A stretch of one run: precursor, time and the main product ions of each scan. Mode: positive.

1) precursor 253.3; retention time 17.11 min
204.4  35 / 206.3  26 / 207.1  375 / 215.2  77 / 217.2  663 / 218.2  96
224.0  51 / 233.1  84 / 234.0  36 / 235.1  1000 / 236.2  101

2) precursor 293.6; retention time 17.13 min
205.2  41 / 221.1  62 / 222.3  145 / 233.2  38 / 237.1  82 / 257.2  62
259.2  64 / 265.1  30 / 273.2  135 / 273.8  65 / 274.2  38 / 275.2  152
277.2  1000 / 291.2  40

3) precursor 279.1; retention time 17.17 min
201.0  303 / 217.3  72 / 219.0  460 / 219.9  80 / 220.9  119 / 231.2  184
232.2  102 / 235.1  1000 / 235.8  56 / 241.1  295 / 243.1  61 / 259.1  265
260.2  137 / 261.2  248

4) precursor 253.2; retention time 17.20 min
207.2  238 / 210.2  153 / 215.1  25 / 216.2  206 / 217.1  395 / 220.9  40
223.1  88 / 223.9  81 / 225.2  29 / 233.1  736 / 235.1  1000 / 236.0  45
239.1  45 / 240.1  42

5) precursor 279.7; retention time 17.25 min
201.1  40 / 203.3  102 / 205.3  64 / 207.2  23 / 215.2  36 / 219.1  182
220.8  40 / 223.0  60 / 241.2  25 / 243.2  570 / 244.1  160 / 259.1  34
261.2  1000 / 262.1  38

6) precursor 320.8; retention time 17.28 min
212.9  62 / 216.8  33 / 219.0  33 / 222.1  72 / 231.3  49 / 264.1  36
278.1  41 / 284.9  81 / 299.2  36 / 301.2  170 / 303.2  1000 / 304.2  65
305.8  32 / 320.8  20

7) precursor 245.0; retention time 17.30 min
201.0  423 / 203.2  244 / 208.0  64 / 210.8  22 / 215.2  145 / 215.9  46
217.1  1000 / 221.6  95 / 224.9  173 / 227.1  506 / 227.9  48 / 229.1  89
239.7  27 / 244.9  234

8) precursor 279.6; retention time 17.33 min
201.0  56 / 202.8  73 / 203.3  38 / 205.1  23 / 208.1  25 / 215.2  39
219.1  130 / 223.3  36 / 235.2  24 / 243.1  1000 / 244.2  63 / 259.1  27
261.1  910 / 262.3  36

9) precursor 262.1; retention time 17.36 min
201.1  266 / 203.2  23 / 215.0  72 / 235.0  22 / 243.2  1000 / 244.0  116
245.1  274 / 246.2  26 / 248.0  20

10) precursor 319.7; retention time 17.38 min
210.9  44 / 212.9  79 / 218.3  43 / 255.0  82 / 256.0  45 / 261.0  74
271.2  61 / 278.0  33 / 285.1  104 / 289.5  44 / 298.9  107 / 300.1  51
301.0  162 / 303.3  1000

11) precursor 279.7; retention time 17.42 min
201.1  251 / 205.2  117 / 208.1  87 / 215.1  86 / 219.0  392 / 220.0  96
235.1  138 / 243.2  1000 / 245.2  174 / 259.2  88 / 261.2  889 / 261.6  117
262.1  132 / 263.2  131

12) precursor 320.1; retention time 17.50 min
203.2  172 / 207.0  80 / 232.1  254 / 243.1  196 / 257.0  96 / 265.1  82
271.4  325 / 274.4  102 / 291.2  114 / 299.0  223 / 299.7  279 / 302.1  78
303.1  1000 / 309.1  432

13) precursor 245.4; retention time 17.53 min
201.1  362 / 202.2  101 / 203.1  203 / 203.9  91 / 205.1  133 / 207.0  293
210.8  72 / 220.0  98 / 224.0  60 / 225.1  237 / 226.0  91 / 227.2  1000
228.1  190 / 229.0  94

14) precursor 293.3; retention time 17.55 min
208.2  539 / 221.3  735 / 223.9  397 / 229.2  525 / 235.2  479 / 237.1  1000
250.1  558 / 259.2  505 / 265.2  734 / 266.1  568 / 273.1  807 / 274.2  565
275.2  618 / 277.3  747

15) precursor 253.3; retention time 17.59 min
207.2  286 / 208.2  32 / 217.2  396 / 218.2  50 / 235.1  1000 / 236.1  61

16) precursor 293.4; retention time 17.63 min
203.2  250 / 206.9  451 / 219.0  649 / 220.9  207 / 229.5  286 / 232.1  220
237.0  518 / 249.0  363 / 254.8  168 / 260.2  187 / 263.2  281 / 273.0  372
275.2  1000 / 276.1  260

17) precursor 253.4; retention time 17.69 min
207.2  188 / 208.1  23 / 215.1  28 / 217.2  460 / 218.0  25 / 233.1  65
235.1  1000 / 236.1  149

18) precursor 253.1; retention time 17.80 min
205.1  171 / 207.2  290 / 209.2  152 / 215.2  318 / 217.1  514 / 218.1  147
218.9  191 / 224.1  218 / 226.1  118 / 233.1  1000 / 234.1  268 / 235.1  491
236.2  151 / 237.2  444

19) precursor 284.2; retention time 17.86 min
200.0  593 / 209.0  406 / 229.0  365 / 231.3  205 / 237.1  211 / 247.0  482
249.2  182 / 254.3  238 / 257.1  147 / 264.2  405 / 265.1  1000 / 266.2  196
273.1  505 / 280.8  384

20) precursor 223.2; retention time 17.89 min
203.0  303 / 205.0  1000 / 206.1  186 / 213.0  45

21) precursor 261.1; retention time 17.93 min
201.1  335 / 202.9  281 / 214.7  166 / 215.9  96 / 217.0  183 / 218.8  330
220.1  98 / 231.1  93 / 241.0  1000 / 242.0  386 / 243.2  667 / 244.9  372
246.4  94 / 248.9  837

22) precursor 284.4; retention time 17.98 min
209.1  133 / 238.0  145 / 246.0  194 / 247.0  179 / 249.1  147 / 256.8  151
264.2  149 / 265.1  1000 / 267.3  636 / 268.8  113 / 269.5  98 / 270.3  109
273.0  99 / 281.5  201

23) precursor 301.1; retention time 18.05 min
204.2  305 / 229.2  231 / 233.0  635 / 241.2  287 / 254.9  245 / 271.4  492
272.2  206 / 273.0  452 / 279.0  385 / 281.1  693 / 283.1  1000 / 284.0  240
286.1  286 / 301.1  317

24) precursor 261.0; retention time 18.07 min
201.0  48 / 203.0  265 / 215.8  23 / 217.0  182 / 231.2  71 / 233.1  92
240.9  150 / 242.1  54 / 243.1  1000 / 244.9  25 / 247.0  92 / 250.6  166

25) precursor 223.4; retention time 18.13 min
203.0  132 / 204.1  45 / 205.1  1000 / 206.1  181 / 223.3  31

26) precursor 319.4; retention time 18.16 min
202.2  1000 / 218.1  883 / 219.2  361 / 225.0  221 / 242.9  257 / 257.3  240
258.0  216 / 264.2  361 / 283.1  401 / 297.0  256 / 299.1  539 / 301.2  917
302.0  323 / 316.1  215

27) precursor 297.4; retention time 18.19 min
243.2  65 / 261.3  145 / 277.4  22 / 279.2  1000 / 279.5  41 / 280.2  127

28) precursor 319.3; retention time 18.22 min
201.0  664 / 203.2  321 / 211.1  306 / 250.1  185 / 271.3  336 / 279.0  180
280.1  1000 / 289.0  351 / 291.2  516 / 297.1  168 / 299.0  609 / 300.3  263
301.1  745 / 302.1  472

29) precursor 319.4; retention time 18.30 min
211.1  333 / 212.9  244 / 218.1  631 / 226.9  509 / 257.1  196 / 271.9  386
274.1  1000 / 281.0  433 / 290.7  715 / 298.2  766 / 298.9  840 / 300.1  273
316.1  977 / 317.7  531

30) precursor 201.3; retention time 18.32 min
201.1  1000

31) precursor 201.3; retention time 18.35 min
201.2  1000

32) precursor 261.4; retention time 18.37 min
201.3  114 / 203.3  96 / 205.0  55 / 219.0  55 / 233.1  35 / 239.1  51
240.1  126 / 241.2  105 / 242.1  128 / 243.2  1000 / 244.1  38 / 245.1  165
257.0  191 / 258.3  53

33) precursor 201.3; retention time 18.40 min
201.2  1000

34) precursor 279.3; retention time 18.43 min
201.0  106 / 204.8  48 / 209.1  54 / 219.0  135 / 221.1  48 / 223.1  58
233.2  136 / 235.2  47 / 243.2  490 / 244.2  39 / 251.1  39 / 259.1  58
261.2  1000 / 262.2  144

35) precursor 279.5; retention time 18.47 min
201.2  170 / 205.0  47 / 207.1  25 / 217.1  57 / 219.0  271 / 222.1  26
223.2  45 / 234.2  27 / 235.1  99 / 243.2  708 / 244.1  31 / 259.1  225
260.3  34 / 261.1  1000

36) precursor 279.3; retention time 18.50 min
201.0  54 / 205.0  69 / 209.1  112 / 219.1  323 / 221.1  38 / 223.1  48
233.0  36 / 236.2  50 / 243.1  454 / 251.2  91 / 257.1  58 / 259.2  192
261.2  1000 / 262.2  85

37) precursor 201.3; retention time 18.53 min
201.2  1000

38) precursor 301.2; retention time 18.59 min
204.0  331 / 240.1  1000 / 241.4  175 / 245.1  156 / 253.1  293 / 263.2  205
279.4  253 / 280.3  494 / 281.1  830 / 282.1  280 / 283.0  302 / 285.1  200
299.2  200 / 301.0  300

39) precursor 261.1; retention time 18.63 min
201.2  33 / 215.0  39 / 217.0  181 / 223.0  89 / 223.8  38 / 225.3  307
231.0  213 / 239.0  59 / 241.0  137 / 242.0  151 / 243.0  1000 / 247.2  38
251.2  32 / 257.9  34

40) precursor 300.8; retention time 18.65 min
201.1  109 / 225.1  99 / 240.2  278 / 244.3  161 / 245.1  65 / 272.1  187
277.5  70 / 280.1  866 / 281.2  1000 / 283.4  67 / 284.9  63 / 286.1  123
298.2  227 / 301.2  93

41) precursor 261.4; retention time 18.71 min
201.2  93 / 202.0  127 / 203.1  157 / 204.2  136 / 215.2  85 / 220.4  71
229.7  58 / 239.0  75 / 240.0  65 / 241.2  387 / 243.1  1000 / 257.0  117
258.1  68 / 259.3  250

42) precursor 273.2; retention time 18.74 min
209.1  112 / 210.8  88 / 216.9  92 / 225.1  178 / 226.2  76 / 241.1  165
242.0  71 / 243.2  103 / 252.1  160 / 253.2  85 / 255.0  1000 / 257.1  242
270.7  218 / 271.3  110

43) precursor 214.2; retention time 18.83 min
201.1  1000 / 202.1  409

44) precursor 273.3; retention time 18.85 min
213.0  143 / 215.0  144 / 216.9  210 / 219.3  228 / 228.6  145 / 229.3  268
240.2  232 / 243.2  413 / 253.1  271 / 255.2  1000 / 256.2  507 / 257.1  204
262.1  140 / 273.0  349

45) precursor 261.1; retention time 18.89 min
202.1  106 / 203.1  87 / 230.7  148 / 231.2  136 / 233.1  123 / 238.8  151
241.1  206 / 243.1  1000 / 243.6  118 / 244.2  117 / 245.0  86 / 258.4  190
258.9  106 / 261.3  129

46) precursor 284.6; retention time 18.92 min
205.0  24 / 212.2  31 / 213.0  72 / 227.1  30 / 229.2  20 / 247.2  486
248.2  152 / 249.1  52 / 264.1  24 / 265.2  1000 / 266.2  104 / 268.1  37

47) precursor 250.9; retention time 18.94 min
203.0  60 / 206.1  20 / 207.1  26 / 209.2  33 / 213.0  42 / 214.1  75
231.2  543 / 233.1  1000 / 234.2  64 / 237.0  44

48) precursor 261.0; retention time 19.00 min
200.2  71 / 204.0  204 / 205.0  118 / 213.2  188 / 215.2  101 / 216.1  114
218.1  127 / 218.8  70 / 220.1  191 / 231.1  104 / 241.1  428 / 243.1  1000
244.0  81 / 258.4  125

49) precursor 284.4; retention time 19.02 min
201.0  28 / 209.1  25 / 213.1  78 / 247.2  469 / 248.3  23 / 263.2  35
265.2  1000 / 266.2  150 / 266.4  28

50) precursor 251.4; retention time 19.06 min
202.9  144 / 207.1  59 / 213.1  24 / 215.1  278 / 223.2  38 / 231.1  1000
232.1  226 / 233.1  917 / 233.6  39 / 234.1  77 / 235.0  36 / 237.0  64

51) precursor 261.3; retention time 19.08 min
204.9  132 / 215.3  63 / 216.2  84 / 217.0  48 / 217.4  55 / 223.1  120
230.0  45 / 233.2  266 / 241.2  177 / 242.2  30 / 243.1  1000 / 245.0  76
246.9  126 / 261.6  46

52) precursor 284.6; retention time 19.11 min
205.1  34 / 206.1  45 / 225.0  47 / 227.1  43 / 237.2  42 / 247.1  414
265.2  1000 / 266.1  180 / 267.1  47 / 269.0  28

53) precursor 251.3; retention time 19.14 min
203.1  186 / 205.1  22 / 213.1  23 / 218.9  33 / 221.2  86 / 230.2  50
231.1  265 / 232.1  97 / 233.1  1000 / 234.1  95

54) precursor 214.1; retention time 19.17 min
201.2  1000 / 202.0  447 / 202.7  112 / 212.0  111

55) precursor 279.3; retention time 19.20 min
201.3  51 / 207.1  128 / 209.0  48 / 219.2  173 / 223.0  44 / 233.2  383
243.2  542 / 244.1  38 / 251.3  71 / 252.3  20 / 261.2  1000 / 262.2  150
268.3  35 / 275.1  43

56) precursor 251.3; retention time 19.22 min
203.1  572 / 204.1  62 / 205.0  56 / 207.0  21 / 208.1  22 / 213.1  29
215.1  32 / 223.9  44 / 226.3  35 / 231.1  1000 / 232.0  73 / 233.1  762
234.2  89 / 251.0  46

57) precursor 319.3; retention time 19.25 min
219.0  205 / 234.9  567 / 244.1  241 / 247.0  469 / 259.0  125 / 262.0  196
283.1  339 / 284.9  190 / 298.3  148 / 299.2  1000 / 301.2  579 / 301.8  790
304.1  400 / 317.0  201

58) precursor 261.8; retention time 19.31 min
201.1  185 / 202.1  485 / 205.1  141 / 224.8  394 / 230.0  261 / 230.8  196
234.1  76 / 240.9  133 / 242.0  622 / 243.1  428 / 244.2  437 / 247.0  1000
260.1  91 / 262.1  260

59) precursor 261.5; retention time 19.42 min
203.0  348 / 204.1  106 / 215.0  150 / 217.2  80 / 221.0  63 / 231.0  52
232.2  25 / 233.0  405 / 235.1  39 / 241.0  88 / 243.1  1000 / 243.9  60
244.9  125 / 259.1  287

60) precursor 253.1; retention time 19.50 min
201.1  144 / 203.1  52 / 208.9  45 / 216.4  43 / 217.2  1000 / 217.6  33
218.3  30 / 224.0  76 / 225.1  922 / 226.3  102 / 233.0  388 / 234.1  153
235.1  852 / 236.2  63

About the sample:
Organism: Glutamicibacter arilaitensis
Acquired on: impact
Medium: 10% liquid cheese curd medium
Strain: JB182
Treatment: desferrioxamine B
Setting: large scale culture
Title: fractionated extractions JB182 qTOF Fractions D E F
